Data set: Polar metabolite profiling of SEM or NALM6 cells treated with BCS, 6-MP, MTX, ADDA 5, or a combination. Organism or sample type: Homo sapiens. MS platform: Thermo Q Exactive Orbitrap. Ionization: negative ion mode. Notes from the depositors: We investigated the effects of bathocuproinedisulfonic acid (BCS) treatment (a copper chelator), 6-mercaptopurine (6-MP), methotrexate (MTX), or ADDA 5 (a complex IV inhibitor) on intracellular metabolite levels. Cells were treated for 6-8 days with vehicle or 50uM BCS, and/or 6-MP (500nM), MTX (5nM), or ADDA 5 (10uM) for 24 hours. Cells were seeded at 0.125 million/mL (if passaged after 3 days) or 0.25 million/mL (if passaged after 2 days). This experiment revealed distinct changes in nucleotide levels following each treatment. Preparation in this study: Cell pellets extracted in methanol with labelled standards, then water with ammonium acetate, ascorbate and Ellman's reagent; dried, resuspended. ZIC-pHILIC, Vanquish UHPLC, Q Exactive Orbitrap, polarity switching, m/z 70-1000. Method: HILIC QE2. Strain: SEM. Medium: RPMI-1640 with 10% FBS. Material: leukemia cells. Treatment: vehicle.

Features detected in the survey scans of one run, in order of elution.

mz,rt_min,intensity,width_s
425.085,7.34,2.8e5,11
413.067,7.34,2.7e5,15
228.052,7.34,2.5e5,9
202.037,7.34,2.1e5,13
197.058,7.34,2.1e5,13
242.068,7.34,1.9e5,10
504.081,7.34,1.9e5,9
225.052,7.34,1.8e5,13
179.047,7.34,1.8e5,19
447.060,7.34,1.7e5,14
184.063,7.34,1.7e5,20
477.070,7.34,1.5e5,6
275.022,7.36,1.3e6,9
361.023,7.36,6.6e5,8
593.960,7.36,6.3e5,11
319.068,7.36,2.6e5,12
314.052,7.36,1.5e5,13
124.000,7.36,2.3e6,15
485.079,7.36,7.6e5,15
152.997,7.36,6.3e5,12
199.026,7.36,6.3e5,15
73.029,7.36,3.4e5,20
173.030,7.36,3.1e5,12
188.021,7.36,2.8e5,12
227.068,7.36,2.6e5,14
154.982,7.36,2.4e5,18
334.990,7.36,2.2e5,12
360.026,7.36,2.0e5,8
229.036,7.36,1.9e5,16
347.044,7.36,1.9e5,9
216.052,7.36,1.8e5,13
147.058,7.36,1.8e5,12
288.073,7.36,1.5e5,3
315.036,7.36,1.4e5,11
113.997,7.36,1.4e5,7
631.110,7.38,1.5e5,9
105.020,7.39,2.0e6,13
241.021,7.39,1.1e6,11
273.062,7.39,6.1e5,13
181.063,7.39,5.7e5,13
